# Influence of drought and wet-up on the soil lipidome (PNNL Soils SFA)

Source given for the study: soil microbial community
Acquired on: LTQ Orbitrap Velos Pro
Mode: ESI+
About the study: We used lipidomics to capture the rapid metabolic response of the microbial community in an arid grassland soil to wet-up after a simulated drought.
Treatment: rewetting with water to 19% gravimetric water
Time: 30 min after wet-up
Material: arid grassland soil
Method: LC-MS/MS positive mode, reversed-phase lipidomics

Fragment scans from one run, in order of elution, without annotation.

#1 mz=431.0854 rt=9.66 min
major (>33%) at m/z 343.014.
moderate (8-33%) at m/z 340.997 / 342.026 / 360.979.
minor (<8%) at m/z 375.134 / 413.367.

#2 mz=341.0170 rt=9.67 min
major (>33%) at m/z 324.893.
moderate (8-33%) at m/z 267.204 / 285.098 / 298.296 / 312.330 / 323.196.
minor (<8%) at m/z 102.042 / 189.129 / 220.946 / 243.093 / 268.156 / 280.232 / 295.147 / 305.280 / 308.229 / 309.259 / 313.252 / 327.013.

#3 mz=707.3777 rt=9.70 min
major (>33%) at m/z 605.378 / 619.402 / 639.311 / 689.509.
moderate (8-33%) at m/z 567.345 / 571.285 / 583.287 / 651.350 / 688.721.
minor (<8%) at m/z 499.215 / 513.345 / 555.315 / 581.359 / 621.418 / 623.402 / 637.514 / 649.433 / 671.515.

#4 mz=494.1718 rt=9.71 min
major (>33%) at m/z 240.232.
moderate (8-33%) at m/z 133.101 / 258.242 / 341.000 / 466.388.
minor (<8%) at m/z 97.966 / 216.040 / 243.287 / 267.838 / 325.963 / 366.209 / 394.374 / 395.752 / 449.733 / 489.712.

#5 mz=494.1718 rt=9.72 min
major (>33%) at m/z 240.184 / 476.374 / 477.386.
moderate (8-33%) at m/z 409.347 / 426.318 / 438.381 / 448.344 / 466.319.
minor (<8%) at m/z 227.180 / 281.056 / 367.193 / 410.317 / 439.325 / 452.406 / 458.354 / 459.455 / 462.261 / 485.941.

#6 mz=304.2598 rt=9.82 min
major (>33%) at m/z 286.242.
moderate (8-33%) at m/z 239.194 / 248.007 / 276.218.
minor (<8%) at m/z 109.012 / 135.153 / 138.023 / 161.089 / 167.029 / 207.106 / 216.158 / 218.198 / 219.042 / 232.961 / 240.262 / 245.112 / 261.102 / 287.207.

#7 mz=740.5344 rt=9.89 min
major (>33%) at m/z 403.202.
moderate (8-33%) at m/z 203.034 / 327.086 / 347.139 / 459.265.
minor (<8%) at m/z 132.101 / 135.116 / 161.059 / 204.037 / 328.090 / 366.299 / 722.549 / 722.656.

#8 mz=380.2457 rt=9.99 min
major (>33%) at m/z 320.226 / 380.247.
moderate (8-33%) at m/z 338.236.
minor (<8%) at m/z 98.975.

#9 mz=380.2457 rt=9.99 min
major (>33%) at m/z 320.254.
moderate (8-33%) at m/z 362.394 / 363.334.
minor (<8%) at m/z 321.285 / 324.357 / 338.232 / 344.358 / 361.338.

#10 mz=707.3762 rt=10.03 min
major (>33%) at m/z 639.389 / 688.608 / 689.528.
moderate (8-33%) at m/z 567.382 / 583.277 / 594.456 / 605.372 / 619.351 / 623.404 / 638.568 / 649.506 / 651.405 / 671.546.
minor (<8%) at m/z 571.332 / 581.466 / 621.389 / 637.471 / 690.454.

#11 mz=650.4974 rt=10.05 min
major (>33%) at m/z 632.544.
moderate (8-33%) at m/z 537.433 / 551.451 / 581.579 / 582.447 / 614.517 / 631.755 / 633.559.
minor (<8%) at m/z 390.303 / 512.421 / 514.424 / 519.445 / 526.365 / 536.383 / 548.511 / 564.443 / 592.452 / 615.568.

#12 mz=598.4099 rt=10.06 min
major (>33%) at m/z 580.468.
moderate (8-33%) at m/z 513.312 / 530.404 / 562.366 / 579.603 / 581.381.
minor (<8%) at m/z 393.253 / 394.188 / 474.325 / 478.278 / 496.331 / 512.399 / 514.320 / 529.445 / 540.463 / 542.330 / 563.453 / 566.458.

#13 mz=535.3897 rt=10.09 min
major (>33%) at m/z 177.006 / 177.999 / 467.322 / 517.376.
moderate (8-33%) at m/z 179.062 / 399.280 / 411.169 / 479.427 / 499.429 / 516.444.
minor (<8%) at m/z 144.935 / 146.028 / 341.264 / 343.186 / 451.350 / 465.340 / 466.371 / 489.544.

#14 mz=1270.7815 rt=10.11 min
major (>33%) at m/z 1045.757 / 1139.804 / 1252.873.
moderate (8-33%) at m/z 746.625 / 893.567 / 1040.769 / 1139.066 / 1238.799.
minor (<8%) at m/z 738.565 / 914.657 / 932.740 / 1201.861 / 1217.951 / 1226.931 / 1234.875 / 1252.135 / 1253.866 / 1261.619.

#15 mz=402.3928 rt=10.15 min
major (>33%) at m/z 278.147 / 384.225.
moderate (8-33%) at m/z 184.040 / 188.164 / 239.155 / 277.143 / 283.263 / 312.082 / 342.241 / 347.141 / 360.045 / 384.336 / 386.191.
minor (<8%) at m/z 143.128.

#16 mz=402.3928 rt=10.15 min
major (>33%) at m/z 347.173 / 384.292 / 385.276.
moderate (8-33%) at m/z 188.095 / 346.171 / 367.209 / 374.303.
minor (<8%) at m/z 276.272 / 277.164 / 278.149 / 319.249 / 332.285 / 333.323 / 342.294 / 345.306 / 357.314 / 359.254 / 366.398.

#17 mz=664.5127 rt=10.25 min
major (>33%) at m/z 551.437 / 608.402 / 646.532.
moderate (8-33%) at m/z 245.124 / 358.152 / 532.460 / 533.426 / 550.406 / 552.375 / 596.413 / 607.548 / 645.684 / 647.481.
minor (<8%) at m/z 359.343 / 420.317 / 595.604 / 628.531 / 636.524.

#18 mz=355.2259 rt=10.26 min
major (>33%) at m/z 299.141.
moderate (8-33%) at m/z 337.277.
minor (<8%) at m/z 235.152 / 295.179 / 319.304 / 326.388 / 327.371 / 336.294 / 338.368.

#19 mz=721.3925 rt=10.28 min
major (>33%) at m/z 619.363 / 653.404 / 703.505.
moderate (8-33%) at m/z 513.207 / 569.328 / 581.312 / 585.369 / 597.277 / 637.398 / 652.755 / 665.311 / 702.703.
minor (<8%) at m/z 563.346 / 635.473 / 663.542 / 675.610 / 685.566 / 704.358.

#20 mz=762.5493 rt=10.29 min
major (>33%) at m/z 195.138 / 762.550.
moderate (8-33%) at m/z 115.075 / 167.106 / 281.174.
minor (<8%) at m/z 109.101 / 137.096 / 149.132 / 151.148 / 177.127 / 219.138 / 237.148 / 340.211 / 478.388 / 482.383 / 492.404 / 526.409 / 594.362.

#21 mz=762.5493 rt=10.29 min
major (>33%) at m/z 281.128 / 482.432 / 744.626.
moderate (8-33%) at m/z 195.074 / 492.461 / 526.469 / 594.435 / 743.645.
minor (<8%) at m/z 167.099 / 464.415 / 478.448 / 508.485 / 605.532 / 649.609 / 694.513 / 704.623 / 726.552 / 745.487.

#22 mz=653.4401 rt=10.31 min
major (>33%) at m/z 483.293 / 551.352 / 565.373 / 569.280 / 585.370 / 597.297 / 635.484.
moderate (8-33%) at m/z 291.117 / 293.093 / 307.084 / 349.175 / 361.168 / 417.257 / 427.249 / 497.324 / 513.218 / 517.345 / 529.301.

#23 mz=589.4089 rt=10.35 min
major (>33%) at m/z 177.008.
moderate (8-33%) at m/z 144.961 / 571.441.
minor (<8%) at m/z 251.019 / 385.148 / 409.338 / 515.401 / 553.448 / 570.494.

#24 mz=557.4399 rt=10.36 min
major (>33%) at m/z 465.405 / 483.434 / 539.396.
moderate (8-33%) at m/z 409.387.
minor (<8%) at m/z 391.385 / 427.333 / 466.082 / 501.265 / 521.455 / 540.393.

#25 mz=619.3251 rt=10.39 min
major (>33%) at m/z 343.197 / 551.308 / 563.279 / 601.453.
moderate (8-33%) at m/z 329.175 / 409.223 / 493.318 / 495.315.
minor (<8%) at m/z 261.179 / 277.099 / 287.162 / 427.213 / 483.290 / 533.421 / 535.385 / 549.470 / 583.451 / 600.615.

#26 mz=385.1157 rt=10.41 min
major (>33%) at m/z 163.060.
moderate (8-33%) at m/z 181.071 / 281.050 / 299.061.
minor (<8%) at m/z 147.065 / 149.045 / 237.079 / 297.046 / 385.117.

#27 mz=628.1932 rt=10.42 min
major (>33%) at m/z 371.034 / 609.488 / 610.455.
moderate (8-33%) at m/z 222.986 / 355.009 / 445.110 / 592.596 / 593.414 / 611.379.
minor (<8%) at m/z 467.487 / 504.366 / 560.374 / 570.145 / 571.312 / 572.416 / 582.599 / 583.485 / 596.392.

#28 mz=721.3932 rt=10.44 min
major (>33%) at m/z 619.344 / 653.394 / 703.518.
moderate (8-33%) at m/z 513.211 / 581.282 / 585.304 / 597.306 / 637.327 / 652.765 / 665.365 / 702.776.
minor (<8%) at m/z 361.112 / 563.416 / 569.271 / 635.347 / 651.311 / 654.094 / 685.532.

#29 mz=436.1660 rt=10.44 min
major (>33%) at m/z 237.079 / 239.075.
moderate (8-33%) at m/z 163.061 / 238.080.
minor (<8%) at m/z 95.086 / 97.101 / 123.116 / 129.044 / 133.846 / 153.048 / 165.057 / 220.244 / 260.813 / 387.109 / 405.802 / 428.181.

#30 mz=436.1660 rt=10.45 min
major (>33%) at m/z 387.118.
moderate (8-33%) at m/z 237.109 / 239.028 / 418.515 / 419.171.
minor (<8%) at m/z 238.016 / 386.306 / 417.269.

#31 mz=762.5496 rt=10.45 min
major (>33%) at m/z 195.138 / 762.550.
moderate (8-33%) at m/z 167.106 / 281.174.
minor (<8%) at m/z 109.101 / 115.075 / 137.096 / 139.075 / 149.132 / 151.148 / 177.127 / 237.148 / 340.211 / 478.389 / 482.384 / 492.405 / 526.409 / 594.362.

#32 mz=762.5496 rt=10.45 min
major (>33%) at m/z 281.068 / 482.372 / 744.608.
moderate (8-33%) at m/z 195.137 / 478.443 / 492.419 / 526.407 / 594.363 / 743.757.
minor (<8%) at m/z 167.079 / 508.459 / 605.498 / 694.434 / 704.536 / 726.549 / 727.616 / 730.624 / 745.590.

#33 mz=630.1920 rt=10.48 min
major (>33%) at m/z 612.524.
moderate (8-33%) at m/z 373.082 / 594.516 / 595.518 / 611.628 / 613.549.
minor (<8%) at m/z 371.105 / 412.260 / 544.357 / 548.493 / 561.317 / 562.371 / 567.484 / 572.396 / 585.553 / 593.321 / 598.223 / 602.304.

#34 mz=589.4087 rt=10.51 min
major (>33%) at m/z 176.978.
moderate (8-33%) at m/z 144.962 / 571.441.
minor (<8%) at m/z 251.046 / 515.398 / 531.322 / 553.434 / 570.474.

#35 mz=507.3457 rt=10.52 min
major (>33%) at m/z 439.266 / 489.373.
moderate (8-33%) at m/z 371.186.
minor (<8%) at m/z 249.050 / 305.230 / 315.160 / 383.315 / 421.298 / 437.295 / 451.345 / 471.399 / 479.489 / 488.432 / 490.287.

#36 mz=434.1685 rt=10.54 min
major (>33%) at m/z 236.995 / 385.051.
moderate (8-33%) at m/z 417.169.
minor (<8%) at m/z 415.478.

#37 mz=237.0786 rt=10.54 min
major (>33%) at m/z 219.136.
moderate (8-33%) at m/z 109.141 / 111.087 / 135.106 / 139.010 / 153.015 / 159.125 / 195.111.
minor (<8%) at m/z 112.900 / 122.983 / 137.151 / 149.062 / 173.086 / 181.184.

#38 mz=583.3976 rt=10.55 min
major (>33%) at m/z 135.117 / 223.096 / 235.096 / 239.091 / 289.143 / 291.158 / 307.153 / 355.190 / 357.206 / 361.200 / 373.200 / 375.215 / 379.210 / 391.210 / 441.263.
moderate (8-33%) at m/z 295.154 / 343.190 / 425.269.

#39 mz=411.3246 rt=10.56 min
major (>33%) at m/z 191.106 / 393.315 / 411.330.
moderate (8-33%) at m/z 173.096 / 175.111 / 215.143.
minor (<8%) at m/z 107.085 / 109.101 / 123.117 / 125.132 / 135.116 / 187.112 / 201.127 / 213.127 / 231.138 / 267.174 / 269.190 / 323.236.

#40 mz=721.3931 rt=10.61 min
major (>33%) at m/z 619.362 / 653.336 / 703.532.
moderate (8-33%) at m/z 513.333 / 581.347 / 585.356 / 597.334 / 635.429 / 637.359 / 665.314 / 685.550 / 702.603.
minor (<8%) at m/z 563.317 / 567.421 / 569.323 / 617.466 / 633.443 / 663.552.

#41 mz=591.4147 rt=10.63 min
major (>33%) at m/z 177.054 / 178.058 / 591.415.
moderate (8-33%) at m/z 179.060.
minor (<8%) at m/z 145.028 / 146.032.

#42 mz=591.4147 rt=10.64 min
major (>33%) at m/z 177.027 / 178.003.
moderate (8-33%) at m/z 144.997 / 251.071 / 252.049.
minor (<8%) at m/z 146.001 / 179.003 / 396.368 / 516.398 / 572.454 / 573.478.

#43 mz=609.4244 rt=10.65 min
major (>33%) at m/z 591.450.
moderate (8-33%) at m/z 541.484 / 551.474 / 553.324 / 573.488 / 590.683.
minor (<8%) at m/z 483.447 / 485.322 / 496.344 / 525.254 / 549.402 / 563.451 / 565.536 / 567.475 / 574.479 / 577.279 / 581.615 / 592.459.

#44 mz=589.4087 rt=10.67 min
major (>33%) at m/z 176.987.
moderate (8-33%) at m/z 144.951 / 251.003.
minor (<8%) at m/z 395.298 / 515.367 / 571.422.

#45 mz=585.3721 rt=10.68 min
major (>33%) at m/z 315.158 / 317.138.
moderate (8-33%) at m/z 219.101 / 259.096 / 275.164 / 277.143 / 293.138 / 297.148 / 299.127 / 333.169 / 355.190 / 373.200.
minor (<8%) at m/z 221.154 / 241.085 / 371.218 / 385.202 / 393.189 / 441.262.

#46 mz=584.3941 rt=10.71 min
major (>33%) at m/z 499.324 / 566.440.
moderate (8-33%) at m/z 379.211 / 380.190 / 411.236 / 479.386 / 498.523 / 515.445 / 516.366 / 548.515 / 565.428 / 567.368.
minor (<8%) at m/z 393.266 / 460.305 / 461.377 / 482.430 / 528.388 / 549.457.

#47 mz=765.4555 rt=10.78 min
major (>33%) at m/z 176.957 / 589.458 / 747.557.
moderate (8-33%) at m/z 311.032 / 353.071 / 571.409 / 590.424 / 641.427 / 691.418 / 707.523 / 729.586 / 746.603.
minor (<8%) at m/z 349.080 / 427.115 / 631.426 / 697.462 / 705.526 / 709.548.

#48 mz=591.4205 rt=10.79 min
major (>33%) at m/z 177.054 / 178.058.
moderate (8-33%) at m/z 179.060 / 591.415.
minor (<8%) at m/z 145.028 / 146.031.

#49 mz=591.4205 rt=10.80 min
major (>33%) at m/z 176.977 / 177.970.
moderate (8-33%) at m/z 144.938 / 178.993 / 251.014 / 252.006 / 573.428.
minor (<8%) at m/z 146.025 / 396.319 / 411.454 / 516.370 / 517.362 / 572.477 / 574.511.

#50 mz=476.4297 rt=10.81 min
major (>33%) at m/z 458.384 / 459.335.
moderate (8-33%) at m/z 395.155 / 420.260 / 421.234 / 440.432 / 441.480 / 457.437.
minor (<8%) at m/z 305.180 / 363.266 / 391.281 / 393.318 / 419.339 / 430.415 / 431.349 / 434.389 / 444.338 / 448.316.

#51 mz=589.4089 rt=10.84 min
major (>33%) at m/z 177.015.
moderate (8-33%) at m/z 144.991 / 251.072 / 571.506.
minor (<8%) at m/z 177.879 / 395.355 / 515.432 / 570.570.

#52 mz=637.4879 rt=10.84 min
major (>33%) at m/z 393.347 / 421.342.
moderate (8-33%) at m/z 185.164 / 213.159 / 217.154.
minor (<8%) at m/z 171.148 / 308.258 / 326.268 / 439.352 / 492.419 / 637.492.

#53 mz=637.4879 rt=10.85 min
major (>33%) at m/z 538.406.
moderate (8-33%) at m/z 217.103 / 520.445 / 619.442.
minor (<8%) at m/z 213.129 / 330.217 / 421.343 / 569.428 / 609.525.

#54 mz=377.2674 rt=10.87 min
major (>33%) at m/z 99.065 / 113.031 / 246.997 / 261.021 / 359.206.
moderate (8-33%) at m/z 148.962 / 251.082 / 265.087 / 279.208 / 293.084 / 307.136 / 321.161 / 341.295.
minor (<8%) at m/z 211.110 / 223.129 / 253.191 / 275.209 / 335.306.

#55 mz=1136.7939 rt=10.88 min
major (>33%) at m/z 643.449 / 661.448 / 1118.937.
minor (<8%) at m/z 592.341 / 625.530 / 644.434 / 647.443 / 846.784 / 953.855 / 971.832 / 1060.871 / 1078.831 / 1092.860 / 1100.884.

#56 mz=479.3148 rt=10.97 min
major (>33%) at m/z 461.365.
moderate (8-33%) at m/z 341.251 / 395.289.
minor (<8%) at m/z 309.288 / 325.224 / 353.253 / 357.241 / 371.260 / 377.315 / 405.369 / 411.293 / 419.279 / 423.283 / 433.310 / 437.277 / 443.401 / 451.353 / 460.662.

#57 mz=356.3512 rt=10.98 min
major (>33%) at m/z 356.348.
moderate (8-33%) at m/z 338.289.
minor (<8%) at m/z 235.069 / 281.219 / 296.320 / 299.177 / 300.157 / 301.191 / 310.349 / 312.258 / 313.267 / 314.332 / 324.331 / 327.332 / 328.269 / 337.324 / 339.358 / 350.361.

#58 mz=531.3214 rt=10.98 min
major (>33%) at m/z 475.231.
moderate (8-33%) at m/z 245.126 / 419.192 / 513.338.
minor (<8%) at m/z 457.253 / 463.312 / 512.404.

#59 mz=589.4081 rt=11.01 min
major (>33%) at m/z 176.999.
moderate (8-33%) at m/z 144.973 / 251.068 / 570.548 / 571.501.
minor (<8%) at m/z 395.370 / 475.347 / 515.356 / 533.456 / 545.425 / 553.530.

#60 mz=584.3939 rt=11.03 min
major (>33%) at m/z 411.233 / 461.333 / 499.217 / 566.503 / 567.368.
moderate (8-33%) at m/z 379.256 / 393.248 / 417.381 / 435.332 / 443.334 / 479.337 / 516.375 / 549.397 / 565.518.
minor (<8%) at m/z 481.311 / 482.359 / 500.091 / 515.434.

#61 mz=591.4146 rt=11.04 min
major (>33%) at m/z 177.054 / 178.058.
moderate (8-33%) at m/z 179.060 / 591.415.
minor (<8%) at m/z 95.085 / 109.101 / 145.028 / 146.032 / 151.039 / 195.066 / 535.298.

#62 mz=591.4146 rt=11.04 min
major (>33%) at m/z 533.369.
moderate (8-33%) at m/z 177.013 / 178.019 / 572.498 / 573.494.
minor (<8%) at m/z 144.990 / 251.020 / 411.506 / 523.400 / 534.119 / 535.370 / 555.509 / 574.455.

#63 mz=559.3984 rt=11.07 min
major (>33%) at m/z 146.938.
moderate (8-33%) at m/z 221.001 / 541.411 / 559.399.
minor (<8%) at m/z 119.030 / 395.329 / 413.361 / 491.304 / 503.287 / 523.429 / 540.413 / 542.258.

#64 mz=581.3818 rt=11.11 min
major (>33%) at m/z 231.174 / 289.142 / 291.158 / 305.138 / 309.132 / 355.190 / 359.185 / 371.184 / 373.200 / 377.195 / 389.195 / 439.248 / 457.258 / 495.309 / 513.320 / 563.372 / 581.386.
moderate (8-33%) at m/z 135.117.

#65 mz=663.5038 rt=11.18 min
major (>33%) at m/z 565.465.
moderate (8-33%) at m/z 547.500 / 564.475 / 608.450 / 646.584.
minor (<8%) at m/z 217.095 / 330.225 / 331.225 / 385.399 / 386.398 / 447.361 / 448.387 / 546.526 / 551.531 / 566.107 / 628.454 / 636.439 / 645.834.

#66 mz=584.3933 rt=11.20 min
major (>33%) at m/z 499.298 / 567.410.
moderate (8-33%) at m/z 393.196 / 411.269 / 461.329 / 479.325 / 566.600.
minor (<8%) at m/z 135.056 / 191.113 / 243.155 / 367.282 / 433.269 / 435.333 / 443.262 / 481.348 / 516.394 / 549.475 / 565.614.

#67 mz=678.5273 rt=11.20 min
major (>33%) at m/z 565.464 / 660.605.
moderate (8-33%) at m/z 245.125 / 546.511 / 547.473 / 564.454 / 659.662 / 661.512.
minor (<8%) at m/z 227.093 / 246.214 / 358.264 / 359.281 / 433.285 / 434.412 / 610.538 / 620.500 / 642.617 / 650.555.

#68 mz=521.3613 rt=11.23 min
major (>33%) at m/z 453.278.
moderate (8-33%) at m/z 329.138 / 385.231 / 397.221 / 503.409.
minor (<8%) at m/z 341.184 / 451.373 / 453.890 / 465.304.

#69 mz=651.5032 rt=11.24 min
major (>33%) at m/z 538.435 / 552.449.
moderate (8-33%) at m/z 231.166 / 344.280 / 421.390 / 534.479 / 633.544.
minor (<8%) at m/z 227.157 / 439.369 / 520.432 / 524.424 / 583.445 / 623.470.

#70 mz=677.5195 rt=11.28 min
major (>33%) at m/z 564.418.
moderate (8-33%) at m/z 245.156 / 358.369 / 433.366 / 546.482 / 659.554.
minor (<8%) at m/z 227.161 / 451.497 / 536.601 / 565.042 / 609.471 / 619.354 / 641.583 / 649.604 / 658.586.

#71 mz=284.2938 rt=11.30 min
major (>33%) at m/z 266.191 / 267.245 / 284.296.
moderate (8-33%) at m/z 248.259.
minor (<8%) at m/z 81.017 / 85.074 / 129.940 / 138.153 / 141.153 / 142.138 / 149.149 / 157.175 / 164.107 / 189.108 / 192.187 / 212.265 / 229.077 / 239.018.

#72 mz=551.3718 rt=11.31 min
major (>33%) at m/z 293.138 / 415.247 / 483.310 / 551.368.
moderate (8-33%) at m/z 133.086 / 135.117 / 277.143 / 343.190 / 347.182 / 357.205 / 359.184 / 395.257 / 397.237 / 409.237 / 427.247 / 447.289 / 465.299 / 533.360.

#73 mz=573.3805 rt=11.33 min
major (>33%) at m/z 554.468 / 555.456.
moderate (8-33%) at m/z 176.989 / 369.135 / 537.524.
minor (<8%) at m/z 265.184 / 327.318 / 353.215 / 499.476 / 503.220 / 504.296 / 505.397 / 513.366 / 515.402 / 517.351 / 527.439 / 536.459 / 556.426.

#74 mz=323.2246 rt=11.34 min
major (>33%) at m/z 305.220.
moderate (8-33%) at m/z 287.286.
minor (<8%) at m/z 111.109 / 149.148 / 165.004 / 169.149 / 193.207 / 203.098 / 221.120 / 239.222 / 249.213 / 253.142 / 267.219 / 277.332 / 281.191 / 291.230 / 295.252 / 305.955.
